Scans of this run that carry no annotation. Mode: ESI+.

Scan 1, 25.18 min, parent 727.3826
Mass|abundance
669.4288|100
628.6147|15
709.6174|14
668.7230|11
667.5269|11
629.6334|9
710.6665|4
643.4165|3
708.3917|3
670.4152|3
369.1882|2
695.6528|2
606.7969|2
666.5813|2
692.6287|2
623.6521|2
691.4983|2
463.4397|2
602.5477|2
651.4906|2
184.0651|2
471.4326|1
671.6127|1
683.1033|1
681.9348|1
595.3263|1
469.4190|1
633.6584|1
639.3412|1
441.3122|1
311.2699|1
607.5753|1
393.4087|1
653.6656|1
609.0289|1
445.3237|1

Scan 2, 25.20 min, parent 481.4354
Mass|abundance
463.4291|100
464.3873|18
421.4591|18
462.5215|15
449.4632|15
423.3634|12
445.5157|11
425.4105|8
407.4273|8
435.4868|7
393.4496|7
437.4128|6
365.3795|5
381.1764|4
379.3859|4
295.2449|4
472.5032|4
359.3293|4
123.0894|3
419.4625|3
453.4012|3
349.3948|3
197.0700|3
335.3854|3
281.2519|3
337.3044|3
405.4831|3
169.1688|3
377.3843|3
255.2314|3
368.3053|3
309.2357|2
201.2477|2
294.3149|2
253.2029|2
221.2605|2

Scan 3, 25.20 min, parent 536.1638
Mass|abundance
299.0608|100
281.0502|59
149.0444|51
415.0352|45
344.9754|21
359.0273|15
167.0549|14
223.0627|10
221.0837|10
341.0168|9
239.0940|6
326.9643|5
225.0421|4
147.0652|3
503.1072|3
355.0694|2
297.0811|1

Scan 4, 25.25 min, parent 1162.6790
Mass|abundance
227.2002|100
199.1689|98
228.2029|53
200.1725|42
110.8948|15
339.9967|15
688.5875|14
215.0300|14
494.5974|14
342.2847|13
199.9256|12
614.0592|12
876.5232|12
236.0103|11

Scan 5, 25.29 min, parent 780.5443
Mass|abundance
227.2302|100
763.6553|47
171.1271|35
762.7571|8
721.5845|7
487.4950|5
199.2458|5
431.4598|4
184.0571|3
309.3643|3
475.4367|2
761.8806|1
581.5636|1
745.5878|1
597.6881|1
720.5936|1
531.4521|1
748.8196|1
171.8304|1
682.6899|1
381.3941|1
736.8020|1
271.2845|1

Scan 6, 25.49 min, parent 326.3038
Mass|abundance
267.2674|100
298.3096|56
109.1009|46
95.0853|40
97.1010|28
123.1165|23
249.2566|15
308.2941|14
111.1166|14
137.1323|9
284.2942|8
151.1481|4
255.2674|4
135.1161|3
165.1632|3
296.2928|3
125.1319|3
266.2829|2
110.1046|2
193.1950|2
99.0799|2
121.1006|2
124.1192|2
127.1114|2
179.1796|2
149.1323|2
113.0963|2
294.2795|2
268.2645|2
163.1468|2
214.0863|2
280.2995|2
96.0890|1
205.1924|1
141.1262|1
152.1508|1

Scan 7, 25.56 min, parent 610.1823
Mass|abundance
355.0689|100
285.0087|35
221.0836|28
299.0607|25
149.0444|19
239.0942|18
281.0503|15
400.9834|12
415.0351|10
283.2623|9
418.9939|8
344.9756|6
167.0549|5
310.2810|5
266.9980|4
309.2777|3
225.0422|3
117.0542|2
359.0274|2
489.0524|1
268.9774|1
326.9644|1
373.0789|1
526.3627|1
227.1991|1
147.0651|1
339.0383|1

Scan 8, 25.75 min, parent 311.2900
Mass|abundance
293.2751|100
275.3272|62
191.1870|34
149.1028|25
123.1238|16
151.1361|14
265.2616|12
109.1060|10
165.1481|10
97.1043|10
255.2761|9
125.1275|8
95.0556|7
111.0923|7
137.1582|7
279.3394|7
167.1850|7
177.1865|6
237.2900|5
153.1437|5
219.2144|5
163.1781|5
205.2448|4
193.2047|4
294.2422|3
239.1453|3
127.1247|3
251.1460|3
99.0667|3
227.2515|3
135.1783|3
83.0999|3
139.0867|3
276.2029|2
223.2753|2
141.1143|2

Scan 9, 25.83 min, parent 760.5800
Mass|abundance
184.0194|100
505.1724|17
281.0093|14
575.4951|12
283.0609|9
742.5776|9
431.2265|8
504.2144|8
282.1034|8
503.1622|8
429.0732|6
743.5654|6
675.4203|5
430.2654|4
701.4948|3
355.1574|3
648.5652|2
547.4337|2
184.9953|2
702.6559|2
307.1467|2
662.6288|2
340.9808|2
478.3910|2
716.7094|2
496.4393|2
522.5397|2
700.5485|2
724.5009|2
343.0687|1
357.0585|1
265.1185|1
606.8074|1
267.1006|1
299.1622|1
722.7400|1

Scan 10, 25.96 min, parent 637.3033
Mass|abundance
581.2411|100
525.1794|39
393.0852|16
637.3018|13
337.0230|7
469.1159|4
239.0463|1
147.1166|1
353.1870|1
295.1083|1

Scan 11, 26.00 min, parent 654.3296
Mass|abundance
637.4977|100
596.4826|16
636.5401|12
542.6276|5
581.5731|5
598.4535|4
635.5715|3
594.4194|3
595.7467|3
622.2775|3
591.3168|3
580.4087|3
578.5028|2
397.3286|2
553.4420|2
309.3493|2
398.2151|2
611.5004|2
471.3944|2
602.9700|2
480.5146|2
466.2094|1
385.2294|1
619.7279|1
597.4807|1
341.2966|1
442.4925|1
550.5298|1
227.2079|1
313.2769|1
505.5919|1
293.3284|1
493.4781|1
577.5677|1
311.3853|1
645.2296|1

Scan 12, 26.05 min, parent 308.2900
Mass|abundance
291.2442|100
273.2524|46
168.1678|18
290.2867|11
291.8994|5
209.1821|5
212.2289|4
224.2432|4
226.2400|4
193.2258|4
198.1960|4
184.2044|4
170.1482|4
238.2849|4
252.2463|3
210.1975|3
156.1800|3
207.2658|2
194.2454|2
217.1574|2
179.1896|2
128.0969|2
165.1652|2
154.2010|2
211.2526|2
111.1339|2
175.1519|1
114.1312|1
163.1345|1
137.1196|1
276.3002|1
151.1504|1
274.0287|1
245.1010|1
196.2319|1
234.2671|1

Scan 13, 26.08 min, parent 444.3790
Mass|abundance
427.3173|100
426.3161|91
324.3639|24
325.3927|24
409.2521|19
311.3038|17
384.2285|15
381.2923|14
399.3746|12
359.1450|12
386.3865|10
388.3344|9
318.3676|9
257.2422|7
370.3300|7
300.2837|6
400.3788|6
275.1570|6
416.3766|5
308.9286|5
356.2642|5
317.2636|5
412.3131|4
312.3227|4
225.1814|4
367.2632|4
398.3755|4
385.3192|4
305.3257|4
151.8970|3
179.1904|3
339.3451|3
259.1973|3
272.3174|3
322.2914|3
351.3408|3

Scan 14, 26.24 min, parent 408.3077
Mass|abundance
250.1953|100
221.1811|88
266.2189|76
362.3842|72
249.2137|34
390.4215|31
363.3177|27
222.1754|20
406.3776|20
389.4193|18
220.1711|17
248.2264|11
391.3527|11
294.2191|9
334.3614|8
267.1787|8
278.3356|5
251.0143|3
123.1661|3
268.3022|3
295.1599|3
364.3361|3
109.1299|2
280.3369|2
371.4425|2
206.2438|2
151.1980|2
378.6683|2
366.4537|1
163.2052|1
347.3633|1
191.2240|1
306.3357|1
222.9543|1
152.1783|1
179.2117|1

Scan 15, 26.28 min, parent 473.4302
Mass|abundance
455.4982|100
417.2426|79
456.3661|54
415.3823|11
413.3610|10
347.2788|9
399.3159|9
244.2588|9
397.2423|9
385.3875|8
209.1821|8
437.4113|8
427.4016|8
438.3438|7
465.1635|7
359.3557|6
429.3347|6
311.3618|5
287.2161|5
231.2356|5
457.2997|5
441.3412|5
312.3015|5
389.3232|5
123.1300|4
314.3373|4
341.2169|4
137.0432|4
428.3540|4
431.3214|4
346.3026|4
369.4463|4
357.3833|4
393.4624|4
329.2586|4
353.2614|4

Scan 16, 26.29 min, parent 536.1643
Mass|abundance
299.0608|100
149.0445|59
281.0503|57
344.9753|31
415.0352|18
167.0549|17
359.0274|13
221.0837|10
223.0627|9
225.0423|8
326.9645|7
341.0164|7
239.0941|7
147.0652|4
355.0691|3
283.0293|2
285.0084|1
399.0048|1
324.9848|1

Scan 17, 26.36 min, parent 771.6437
Mass|abundance
753.6925|100
762.6840|77
712.5916|76
711.7061|51
673.7598|51
754.5820|40
545.5042|28
735.5656|27
630.7446|22
739.6832|21
627.2975|21
681.4546|20
727.7183|20
184.1691|18
629.6514|18
726.5514|18
465.4109|17
625.3773|17
486.3612|17
406.3476|16
683.6141|16
659.9185|16
527.3730|16
564.1706|15
655.6003|15
366.9536|15
599.6134|15
438.4183|14
748.2363|14
699.5559|13
632.8176|13
618.5565|13
713.5477|13
569.2316|13
709.9561|13
420.4082|13

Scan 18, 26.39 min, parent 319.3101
Mass|abundance
301.2814|100
273.1898|24
135.1457|13
245.2182|13
151.1539|12
235.2480|12
175.1594|10
207.1393|10
263.2816|9
149.1286|8
179.1783|8
191.1465|8
221.2331|7
203.1727|7
302.1690|7
291.3566|7
217.1994|6
205.2425|6
137.1381|6
165.1972|5
193.1887|5
300.3615|5
163.1444|5
123.0627|4
189.1512|4
259.1957|4
244.3016|4
109.1057|4
283.1208|4
177.1500|4
231.2605|3
219.1740|3
261.3195|3
233.0786|3
181.2002|3
121.1445|3

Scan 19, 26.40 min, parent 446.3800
Mass|abundance
346.2417|100
345.2387|36
297.2784|25
416.3179|12
149.0592|12
428.3140|11
109.1010|9
428.3775|5
319.3041|5
95.0848|5
123.0794|4
390.2214|4
328.2337|4
137.0965|4
316.2354|4
306.0211|4
213.9232|3
187.9065|3
121.1020|3
395.7452|3
231.1013|3
266.1606|3

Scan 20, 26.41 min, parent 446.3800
Mass|abundance
430.1083|100
429.3260|72
428.3998|62
345.2765|24
346.2482|19
297.2730|18
411.2457|14
244.2240|8
355.2725|8
245.2142|7
410.5061|7
390.3178|6
342.1355|6
373.3273|6
320.2995|5
437.5271|5
401.3915|4
317.2954|4
174.1515|4
123.1278|4
430.9984|3
389.3152|3
400.3947|3
234.1515|3
229.2411|3
341.2414|3
412.8058|3
169.1142|3
316.2369|3
383.2251|3
369.2875|3
304.1994|3
334.2326|3
385.7128|3
362.3130|3
237.1139|3

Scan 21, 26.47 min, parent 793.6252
Mass|abundance
608.7444|100
775.5681|85
776.5609|33
761.5297|20
607.6491|18
705.4907|17
509.3752|16
619.4590|16
729.5708|14
606.6471|14
733.5490|13
695.6400|11
785.1805|10
784.4050|10
609.5219|10
725.7140|10
691.6141|10
547.5003|10
735.5508|10
757.5316|10
699.7777|9
475.4254|9
617.3711|9
715.2761|9
319.2802|9
697.7717|9
747.4304|9
717.7620|8
758.5579|8
489.4457|8
436.3748|8
545.3611|8
753.1912|8
690.7719|8
708.6724|8
615.5049|8

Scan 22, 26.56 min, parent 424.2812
Mass|abundance
237.1385|100
266.1473|37
406.4072|26
265.1170|13
378.4022|12
282.1506|11
422.3276|10
407.3681|9
310.1277|5
236.2280|3
222.1104|3
388.4355|2
97.0024|2
238.1143|2
267.0779|2
326.3402|2
367.2264|1
140.1368|1
364.4146|1
264.0178|1
392.4391|1
365.2926|1
379.3269|1

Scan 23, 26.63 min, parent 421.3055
Mass|abundance
403.3336|100
385.4089|15
365.2506|13
376.2436|10
154.9633|9
375.3152|8
363.3295|8
404.4122|6
361.3259|6
293.2965|4
389.4126|4
267.2929|4
377.2873|4
193.1402|3
137.1175|3
295.2657|3
123.0745|3
358.3625|3
163.1111|3
379.4349|3
151.0868|3
299.2482|3
351.2791|3
205.1851|3
309.1891|3
195.2431|3
364.4514|2
347.3834|2
237.2858|2
239.1891|2
321.2773|2
279.2797|2
319.2256|2
251.2484|2
217.2164|2
263.3041|2

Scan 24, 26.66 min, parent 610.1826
Mass|abundance
355.0690|100
285.0088|98
221.0837|54
149.0445|49
299.0609|48
239.0943|32
281.0504|30
400.9837|27
418.9943|17
344.9754|16
167.0549|13
266.9980|13
415.0353|8
225.0425|8
268.9778|5
326.9653|3
359.0272|3
339.0367|3
147.0654|2
341.0170|2
91.0572|1
373.0789|1
283.0294|1
184.0726|1
283.2643|1
223.0634|1

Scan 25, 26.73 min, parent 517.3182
Mass|abundance
499.4851|100
391.3229|22
377.2640|19
471.5236|18
459.4521|18
356.4071|17
461.3557|14
481.4836|13
500.5277|11
457.3186|11
443.3235|10
429.3121|9
251.1712|8
405.4411|8
387.3905|7
327.3740|6
454.4641|6
475.4170|6
209.1555|6
419.4817|5
283.2851|5
309.3531|5
485.3099|5
371.3189|5
444.4910|5
482.2925|5
400.1950|5
453.3556|5
404.3950|4
154.1846|4
441.4164|4
202.1754|4
385.4590|4
311.2737|4
187.1195|4
355.3054|4

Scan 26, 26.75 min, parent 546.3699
Mass|abundance
529.4489|100
528.4881|31
487.3311|12
459.2603|11
527.4810|8
510.4260|7
511.3633|6
488.3452|5
486.2451|4
537.8408|4
483.3881|3
501.4703|3
475.0006|3
512.4340|2
307.0999|2
446.5367|2
455.3194|2
530.2243|2
472.4337|2
499.5342|2
403.3660|2
461.3036|2
490.5056|2
406.3451|2
458.3593|2
514.5558|2
414.8866|2
401.4609|2
434.4069|2
503.8953|2
469.7160|2
500.5843|2
374.2077|1
497.3548|1
227.2363|1
255.2496|1

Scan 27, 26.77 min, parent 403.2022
Mass|abundance
347.2006|100
385.3794|13
329.1740|8
291.0791|4
348.0089|3
386.3570|3
384.4199|3
367.3665|2
300.3657|2
253.1244|1
357.4113|1
281.3488|1
165.2133|1
343.3393|1
368.3249|1
361.4258|1

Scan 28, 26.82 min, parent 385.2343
Mass|abundance
324.3141|100
367.3144|54
313.3051|12
368.2180|11
329.2688|9
287.1010|9
325.2635|8
357.3708|7
241.1591|6
255.2403|6
259.2438|5
339.2967|5
315.3195|5
312.3043|4
327.3441|4
353.2643|4
343.3781|3
132.0432|3
326.2684|3
273.1667|3
233.1893|3
303.2981|3
217.1061|3
301.3525|3
283.2865|2
133.1182|2
231.1615|2
342.4119|2
356.2908|2
267.2294|2
349.3717|2
311.2789|2
197.1823|2
201.0898|2
293.3252|2
185.1710|2

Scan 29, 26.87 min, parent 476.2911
Mass|abundance
459.4025|100
441.2833|38
354.3899|8
355.4083|8
457.4582|7
195.1120|7
385.3094|6
420.3068|3
364.4187|3
419.3207|2
363.2883|2
460.3806|2
439.7259|2
225.2067|2
403.3788|2
417.4299|2
309.3380|1
442.2120|1
384.4673|1
413.4210|1
431.4708|1
311.3659|1
443.3504|1
357.3057|1
333.2672|1
429.4990|1
416.4094|1

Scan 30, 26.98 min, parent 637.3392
Mass|abundance
353.1869|100
637.3422|97
581.2865|85
525.2246|22
581.2091|20
165.0308|14
297.1243|12
525.1615|11
241.0618|7
393.0854|7
337.0229|3
229.0983|3
239.0825|2
469.1131|2
469.1540|2
147.1164|1

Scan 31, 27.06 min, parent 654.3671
Mass|abundance
598.3979|100
637.4259|79
597.3980|39
582.5990|16
636.5215|14
595.5307|12
599.4630|9
596.5998|9
542.2977|6
638.2200|5
448.2360|5
622.5512|5
367.3349|5
581.7036|4
594.6558|4
368.3420|4
311.3645|4
386.3667|4
619.5734|3
447.3282|3
255.2063|3
635.6794|3
645.6565|3
621.7424|3
452.7444|3
569.2737|3
337.2699|3
385.2947|2
522.6575|2
469.5568|2
353.3147|2
616.0126|2
335.1952|2
391.2142|2
515.7588|2
338.2901|2

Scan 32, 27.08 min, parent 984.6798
Mass|abundance
227.1437|100
967.8446|33
199.1198|22
967.0167|8
255.2844|8
337.3720|6
331.3904|6
487.3624|4
271.2997|3
503.4974|3
899.6254|3
897.3866|3
359.4074|3
949.6815|3
353.1596|2
228.0545|2
283.2548|2
531.4529|2
785.6472|2
575.4784|2
813.4637|2
925.5262|2
923.6219|2
573.4924|2
702.5952|2
924.2723|2
968.8990|2
459.3434|2
619.5780|2
837.6995|2
883.6665|1
679.5748|1
843.4801|1
730.8351|1
901.5746|1
287.3492|1

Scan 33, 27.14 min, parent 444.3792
Mass|abundance
427.3115|100
426.3896|97
318.2375|41
435.8289|41
444.3782|31
384.2551|26
311.3334|22
385.2856|15
386.3888|15
409.3084|13
388.3177|10
425.5129|9
399.3246|9
317.2661|9
359.2895|8
307.3449|8
387.3093|8
367.3592|7
381.3974|7
370.4462|6
234.2004|5
221.1223|5
429.8976|4
281.2007|4
329.3306|4
248.2222|4
398.4058|4
296.3081|4
218.2364|4
313.2437|4
415.4799|4
354.3282|3
322.2578|3
223.1766|3
289.3432|3
428.2398|3

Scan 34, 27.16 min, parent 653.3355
Mass|abundance
597.3401|100
594.5013|13
621.3783|7
447.1831|6
367.2170|6
595.4772|5
635.5132|4
385.2771|4
581.9615|4
541.3330|4
310.9685|3
391.2022|3
598.1982|2
353.2159|2
636.4835|2
255.1524|2
199.1966|2
227.2349|2
634.7659|1
593.5922|1
337.2133|1
579.3624|1

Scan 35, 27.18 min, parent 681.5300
Mass|abundance
594.5314|100
673.1683|65
547.0282|22
663.5577|7
356.0013|7
629.1293|6
664.5457|6
651.0823|5
378.0338|5
229.7479|5
341.4006|4
221.2440|4
385.4677|4
251.8091|4
273.8434|4
400.0426|3
623.4941|3
309.2639|3
595.3679|3
538.7634|3
561.6500|3
421.9270|2
619.9401|2
649.6303|2
177.2003|2
333.8100|2
596.2286|2
607.2449|2
471.9602|2
651.7457|2
620.9679|2
353.2499|2
674.0810|1
621.8021|1
637.3910|1
576.1097|1

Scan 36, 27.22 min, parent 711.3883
Mass|abundance
653.4752|100
637.4942|53
693.6390|35
613.7257|31
638.4679|28
652.8340|22
651.5496|17
694.5779|14
675.6401|14
309.3679|13
692.6013|12
612.8467|11
655.5070|11
679.6440|7
477.7112|7
227.2127|7
433.1728|7
595.5797|7
357.1837|7
591.7311|7
619.1563|6
580.9146|6
635.5940|6
503.2037|6
594.4882|6
603.9438|6
581.5380|6
575.3162|6
625.6915|6
255.2562|5
666.5679|5
441.5052|5
626.4569|5
567.6768|5
534.0399|5
407.3678|5

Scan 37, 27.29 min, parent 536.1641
Mass|abundance
299.0609|100
281.0503|62
149.0445|51
415.0353|46
344.9754|20
359.0275|16
167.0550|14
221.0838|10
223.0629|10
341.0166|8
239.0943|7
326.9647|5
225.0427|4
147.0653|3
355.0688|3
503.1062|3
104.1068|2
297.0825|1
283.0291|1

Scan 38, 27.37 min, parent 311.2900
Mass|abundance
293.3072|100
275.3256|31
123.1544|14
167.2009|14
255.2715|13
191.2037|11
279.3123|10
149.1582|10
143.1667|9
109.1157|8
151.1862|7
165.1203|7
269.3200|7
251.3064|7
265.2906|6
139.1466|5
111.1217|5
294.2839|5
223.2480|5
209.1821|4
69.0410|4
193.2272|3
195.2138|3
237.2680|3
249.3160|3
267.3087|3
241.2946|3
235.2899|3
99.1387|3
153.1571|2
107.0688|2
207.1273|2
157.1864|2
154.1720|2

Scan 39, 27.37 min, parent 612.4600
Mass|abundance
133.0857|100
357.0668|81
355.0695|49
356.0700|33
177.1119|32
221.0840|18
149.0446|13
299.0611|12
239.0945|11
417.0340|10
285.0091|10
117.0909|9
301.0584|8
287.0061|7
371.2267|7
223.0807|7
402.9819|6
97.1011|6
281.0504|6
313.3095|6
420.9916|6
283.0476|5
221.1383|5
222.0845|5
111.1168|5
167.0552|5
300.0617|5
491.0529|5
241.0909|4
595.4813|4
309.2784|4
415.0355|4
286.0093|3
240.0947|3
282.0510|3
151.0414|3

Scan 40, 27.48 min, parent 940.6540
Mass|abundance
227.1445|100
566.2307|61
199.1218|43
923.8151|31
922.8666|18
567.2354|9
340.0787|7
584.2538|6
531.5516|4
459.4133|3
331.3304|3
227.8944|3
243.1739|3
853.8076|3
725.5979|3
487.3696|2
255.2872|2
697.5046|2
503.2326|2
271.3355|2
337.4014|2
397.4220|2
755.5883|2
855.6527|2
283.3151|2
513.5859|1
538.2272|1
359.2646|1
741.4724|1
585.3198|1
485.3971|1
425.2083|1
875.6008|1
315.2347|1
905.6111|1
877.7189|1

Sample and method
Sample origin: Homo sapiens
Mass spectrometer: LTQ Orbitrap Velos
Preparation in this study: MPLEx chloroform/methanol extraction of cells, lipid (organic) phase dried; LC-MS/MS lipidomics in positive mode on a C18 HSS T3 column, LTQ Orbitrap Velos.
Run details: material: primary lung fibroblasts; method: lipidomics LC-MS/MS, HSST3 column, positive mode; treatment: icMERS-CoV infection; time: 48 h
Study: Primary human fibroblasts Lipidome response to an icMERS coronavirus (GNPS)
